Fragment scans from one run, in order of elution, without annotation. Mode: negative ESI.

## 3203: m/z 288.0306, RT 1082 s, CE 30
59.0137	100
61.9883	16
97.0318	2
143.9913	1
158.9391	6
185.9625	2
203.9733	8
206.0073	4
222.2058	1
227.9733	10
228.9818	1
229.9890	3
260.9722	1
288.0317	3

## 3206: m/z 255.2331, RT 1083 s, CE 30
71.9102	1
255.2331	100

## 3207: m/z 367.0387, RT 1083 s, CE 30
59.0138	11
121.0296	100
141.0168	7
197.9748	2
203.0330	50
210.8009	2
211.7958	3
309.6732	2

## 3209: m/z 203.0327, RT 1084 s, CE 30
59.0137	3
121.0296	100

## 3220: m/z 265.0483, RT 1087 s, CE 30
71.9189	3
96.9602	26
97.0276	1
97.0330	1
121.0296	100
265.0495	5

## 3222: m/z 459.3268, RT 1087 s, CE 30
51.0385	6
51.0525	3
75.0933	3
90.9216	3
97.0317	6
318.2731	3
366.7986	3
456.1091	3
459.3266	100

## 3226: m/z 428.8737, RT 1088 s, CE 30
59.0137	12
97.0327	16
121.0296	100
203.0327	11
219.9558	8
254.1192	8
265.0487	24
265.1475	13
301.3701	8

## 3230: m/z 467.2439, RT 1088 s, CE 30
59.0138	100
67.9170	12
97.0284	27
121.8520	12
132.8310	11
138.9545	12
170.9109	11
327.9655	12
350.2376	12

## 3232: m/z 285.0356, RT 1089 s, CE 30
59.0138	13
72.0377	4
72.0420	1
97.0276	2
97.0332	1
121.0296	100
141.0171	6
182.9799	1
203.0332	34

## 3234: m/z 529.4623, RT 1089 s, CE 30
97.0299	20
194.0718	17
228.9824	13
250.0293	13
277.6991	13
283.2642	16
400.0528	17
426.7845	15
434.9528	17
529.4631	100

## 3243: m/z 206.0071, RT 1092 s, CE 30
61.9883	100
121.0299	2

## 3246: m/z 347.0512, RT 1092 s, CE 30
57.0044	4
96.9602	7
97.0282	5
97.0332	4
121.0296	100
203.0333	5
248.8047	3
265.0477	21
265.1481	49
330.6695	3

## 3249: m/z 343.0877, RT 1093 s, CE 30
57.0609	2
59.0137	100
97.0282	3
97.0339	2
116.9726	4
121.0296	8
135.9942	2
178.9884	10
199.0093	2
199.0452	3
241.0206	7
241.0561	23
251.9850	2
261.0671	3
263.8371	2
283.2666	4
287.3138	2
291.3544	2
296.1490	2

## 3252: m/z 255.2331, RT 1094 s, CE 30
71.9115	1
255.2331	100

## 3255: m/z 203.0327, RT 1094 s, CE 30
59.0137	3
121.0296	100

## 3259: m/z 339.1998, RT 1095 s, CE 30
88.9141	1
92.9279	2
121.0297	1
183.0122	3
257.2387	1
339.2000	100

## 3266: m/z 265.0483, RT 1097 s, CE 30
71.9183	4
96.9602	24
97.0303	1
121.0295	100
265.0493	5

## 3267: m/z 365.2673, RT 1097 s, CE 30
59.0137	11
97.0311	2
118.9697	2
201.0261	5
255.2335	3
283.2381	1
283.2644	100
365.2678	22

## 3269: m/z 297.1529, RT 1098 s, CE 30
97.0301	3
183.0128	4
297.1531	100

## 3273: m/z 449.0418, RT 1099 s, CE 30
59.0138	13
97.0283	12
121.0296	100
123.0909	8
141.0171	34
176.0930	7
203.0327	99
242.2366	8
327.3872	8

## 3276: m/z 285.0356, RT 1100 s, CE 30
59.0137	9
97.0301	1
121.0296	100
141.0171	4
182.9788	1
203.0332	30

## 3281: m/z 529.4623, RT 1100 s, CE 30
97.0288	19
206.0724	11
283.2653	32
365.2665	16
417.0314	16
529.4618	100

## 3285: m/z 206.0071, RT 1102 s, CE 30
61.9883	100
72.6250	1
121.0295	2
206.0076	1

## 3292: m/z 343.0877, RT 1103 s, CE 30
59.0137	100
71.9944	10
97.0274	2
97.0329	4
116.9725	4
121.0299	8
178.9887	15
199.0099	2
229.1676	2
241.0201	3
241.0566	22
261.0692	2
283.2645	4

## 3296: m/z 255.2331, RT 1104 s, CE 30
255.1780	1
255.2330	100
255.2892	1

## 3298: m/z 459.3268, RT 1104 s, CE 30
51.0386	6
61.9739	2
66.9487	2
88.9215	2
97.0288	4
208.9458	3
352.7012	3
357.7929	3
459.3269	100

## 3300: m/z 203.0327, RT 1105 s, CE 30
59.0138	3
121.0295	100

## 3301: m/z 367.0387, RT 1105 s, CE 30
59.0138	11
97.0298	4
121.0296	100
141.0172	8
156.0398	2
203.0330	54
285.2712	3

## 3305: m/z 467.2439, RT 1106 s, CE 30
59.0137	100
97.0277	9
97.0332	9
366.7669	8
401.0395	9

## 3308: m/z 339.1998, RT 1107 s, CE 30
50.9557	1
92.9283	2
97.0308	1
118.1311	1
121.0293	1
183.0128	3
184.0201	1
257.2391	1
339.2000	100

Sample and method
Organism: Mus musculus
Instrument: Thermo Q Exactive Plus Orbitrap
Study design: Mouse N2A cells lacking Piezo1 were transfected with an empty tdTomato vector (mock), TMEM120A or TMEM120B. Lipid profiles were compared to test whether TMEM120A changes cellular lipid content, which could explain its inhibition of PIEZO2 channels.
Run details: method: negative ionization, reversed phase lipidomics; material: Neuro2A cells; strain: N2A Piezo1 knockout cell line; time: 48 hours after transfection; chromatography: Reversed phase; Agilent InfinityLab Poroshell 120 EC-C18 (100 x 3mm,2.7um)
Project: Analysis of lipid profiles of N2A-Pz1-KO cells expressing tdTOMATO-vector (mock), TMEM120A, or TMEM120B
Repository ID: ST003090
